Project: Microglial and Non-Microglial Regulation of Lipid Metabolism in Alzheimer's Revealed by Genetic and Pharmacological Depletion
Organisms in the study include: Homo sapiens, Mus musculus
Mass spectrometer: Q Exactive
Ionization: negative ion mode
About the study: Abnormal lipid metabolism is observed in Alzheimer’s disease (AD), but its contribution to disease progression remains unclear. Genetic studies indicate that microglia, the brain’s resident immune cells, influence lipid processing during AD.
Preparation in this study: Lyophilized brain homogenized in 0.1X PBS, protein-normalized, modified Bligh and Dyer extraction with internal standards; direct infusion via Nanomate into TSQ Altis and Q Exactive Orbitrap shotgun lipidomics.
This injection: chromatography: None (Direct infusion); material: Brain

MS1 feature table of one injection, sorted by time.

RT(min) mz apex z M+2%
0.03 727.634 4.8e4 - -
0.03 906.592 4.3e4 - -
0.04 903.520 5.2e4 - -
0.04 820.602 5.2e4 - -
0.04 920.589 4.1e4 - -
0.05 910.549 5.2e4 - -
0.05 713.618 3.7e4 - -
0.06 579.445 4.0e4 - -
0.07 872.514 3.7e4 - -
0.08 684.603 4.9e4 - -
0.09 800.562 5.2e4 - -
0.09 699.603 4.1e4 - -
0.09 890.680 3.8e4 - -
0.10 725.935 5.3e4 - -
0.10 715.564 5.2e4 - -
0.10 837.472 4.8e4 - -
0.10 591.400 4.6e4 - -
0.10 754.549 4.4e4 - -
0.11 858.924 3.3e4 - -
0.13 685.587 5.2e4 - -
0.13 778.534 4.9e4 - -
0.13 732.551 4.7e4 - -
0.13 872.512 3.6e4 - -
0.14 992.919 5.2e4 - -
0.14 895.577 5.0e4 - -
0.15 753.559 3.9e4 - -
0.16 892.926 4.8e4 - -
0.16 776.399 4.7e4 - -
0.18 529.986 5.0e4 - -
0.18 622.357 3.5e4 - -
0.18 588.953 3.4e4 - -
0.19 889.668 4.1e4 - -
0.20 684.603 4.7e4 - -
0.21 760.483 4.5e4 - -
0.22 857.536 5.0e4 - -
0.23 858.654 5.0e4 - -
0.23 681.500 4.6e4 - -
0.23 783.568 4.4e4 - -
0.23 783.528 4.1e4 - -
0.23 730.645 3.3e4 - -
0.24 655.504 4.4e4 - -
0.24 864.612 4.4e4 - -
0.24 960.931 4.1e4 - -
0.25 730.562 4.6e4 - -
0.25 776.495 4.5e4 - -
0.26 824.527 5.3e4 - -
0.26 821.466 4.1e4 - -
0.26 794.504 3.5e4 - -
0.27 872.515 4.7e4 - -
0.27 776.477 4.3e4 - -
0.27 916.506 4.0e4 - -
0.27 716.593 3.5e4 - -
0.27 576.951 3.5e4 - -
0.28 754.548 5.0e4 - -
0.28 702.541 4.9e4 - -
0.28 568.265 4.6e4 - -
0.28 807.675 4.6e4 - -
0.28 810.596 4.2e4 - -
0.28 804.934 4.2e4 - -
0.28 542.372 3.9e4 - -
0.28 651.472 3.8e4 - -
0.28 626.525 3.6e4 - -
0.28 991.913 3.6e4 - -
0.28 827.555 3.2e4 - -
0.29 849.593 3.5e4 - -
0.29 903.520 3.4e4 - -
0.30 919.596 4.0e4 - -
0.30 833.501 4.6e4 - -
0.30 591.400 4.0e4 - -
0.31 890.680 3.8e4 - -
0.33 783.529 4.7e4 - -
0.33 531.302 4.2e4 - -
0.33 746.556 4.2e4 - -
0.33 680.572 3.9e4 - -
0.33 856.496 3.9e4 - -
0.33 718.536 3.6e4 - -
0.35 834.575 5.1e4 - -
0.35 942.922 4.7e4 - -
0.35 741.500 4.5e4 - -
0.35 760.483 4.3e4 - -
0.35 873.593 4.2e4 - -
0.35 889.668 3.4e4 - -
0.35 629.373 3.2e4 - -
0.35 893.617 3.2e4 - -
0.36 802.494 5.2e4 - -
0.36 728.629 4.9e4 - -
0.36 758.566 4.4e4 - -
0.36 825.928 4.3e4 - -
0.36 753.559 4.2e4 - -
0.36 884.470 4.1e4 - -
0.36 886.920 4.1e4 - -
0.36 650.400 3.5e4 - -
0.36 818.606 3.5e4 - -
0.38 641.524 3.5e4 - -
0.39 542.371 4.2e4 - -
0.39 850.517 3.8e4 - -
0.39 819.571 3.3e4 - -
0.40 568.265 4.7e4 - -
0.40 809.562 4.1e4 - -
0.40 858.924 3.8e4 - -
0.43 772.580 3.3e4 - -
0.43 822.628 2.5e4 - -
0.44 770.566 4.5e4 - -
0.44 684.603 4.2e4 - -
0.44 718.531 4.1e4 - -
0.44 824.351 3.2e4 - -
0.45 864.611 2.9e4 - -
0.46 992.919 3.1e4 - -
0.47 832.540 4.8e4 - -
0.47 730.562 4.4e4 - -
0.47 746.408 4.4e4 - -
0.47 628.379 4.2e4 - -
0.47 684.471 3.2e4 - -
0.47 759.470 2.9e4 - -
0.48 892.925 4.7e4 - -
0.48 893.617 3.7e4 - -
0.49 579.445 5.0e4 - -
0.49 795.531 4.4e4 - -
0.49 783.529 4.0e4 - -
0.49 856.496 3.7e4 - -
0.49 818.579 3.6e4 - -
0.49 714.504 3.2e4 - -
0.50 590.498 3.8e4 - -
0.50 791.596 3.6e4 - -
0.50 641.525 3.3e4 - -
0.50 768.455 3.2e4 - -
0.51 724.429 4.4e4 - -
0.51 725.935 4.3e4 - -
0.51 876.482 3.2e4 - -
0.51 908.920 2.9e4 - -
0.52 821.606 3.0e4 - -
0.53 754.549 4.6e4 - -
0.53 760.582 4.4e4 - -
0.53 890.680 4.3e4 - -
0.53 824.351 3.5e4 - -
0.54 858.654 4.9e4 - -
0.54 858.550 4.2e4 - -
0.54 923.608 4.1e4 - -
0.54 728.628 3.8e4 - -
0.55 681.500 4.3e4 - -
0.55 975.917 3.9e4 - -
0.56 819.609 4.2e4 - -
0.57 542.949 4.9e4 - -
0.57 758.566 4.3e4 - -
0.57 847.502 3.3e4 - -
0.57 741.500 3.0e4 - -
0.57 738.537 2.7e4 - -
0.58 904.514 4.8e4 - -
0.58 904.927 4.8e4 - -
0.58 781.556 4.6e4 - -
0.58 776.477 4.3e4 - -
0.58 958.916 4.3e4 - -
0.58 746.408 4.1e4 - -
0.58 950.441 3.9e4 - -
0.58 860.470 3.8e4 - -
0.58 685.587 3.5e4 - -
0.58 926.928 2.9e4 - -
0.58 833.502 5.3e4 - -
0.58 884.470 5.2e4 - -
0.58 604.513 5.1e4 - -
0.58 944.506 5.0e4 - -
0.58 629.373 4.9e4 - -
0.58 825.928 4.7e4 - -
0.58 568.265 4.5e4 - -
0.58 591.399 4.4e4 - -
0.58 857.536 4.4e4 - -
0.58 605.470 4.0e4 - -
0.58 732.551 3.6e4 - -
0.58 770.932 3.3e4 - -
0.61 500.252 3.6e4 - -
0.61 768.455 3.0e4 - -
0.62 558.330 5.2e4 - -
0.62 684.603 4.9e4 - -
0.62 746.556 4.8e4 - -
0.62 531.302 4.6e4 - -
0.62 625.941 4.5e4 - -
0.62 892.925 4.4e4 - -
0.62 861.545 4.4e4 - -
0.62 820.602 4.2e4 - -
0.62 851.521 3.9e4 - -
0.62 680.572 3.8e4 - -
0.62 904.594 3.7e4 - -
0.62 804.934 3.5e4 - -
0.62 870.925 3.4e4 - -
0.62 838.537 3.3e4 - -
0.63 858.550 3.6e4 - -
0.64 795.530 4.8e4 - -
0.64 754.512 4.2e4 - -
0.64 591.400 3.5e4 - -
0.65 903.520 3.7e4 - -
0.66 778.534 4.0e4 - -
0.67 848.562 4.8e4 - -
0.67 886.441 4.5e4 - -
0.67 626.525 4.3e4 - -
0.67 590.498 4.1e4 - -
0.67 832.541 3.6e4 - -
0.67 826.348 2.9e4 - -
0.68 872.517 3.4e4 - -
0.68 852.524 3.4e4 - -
0.69 509.953 4.3e4 - -
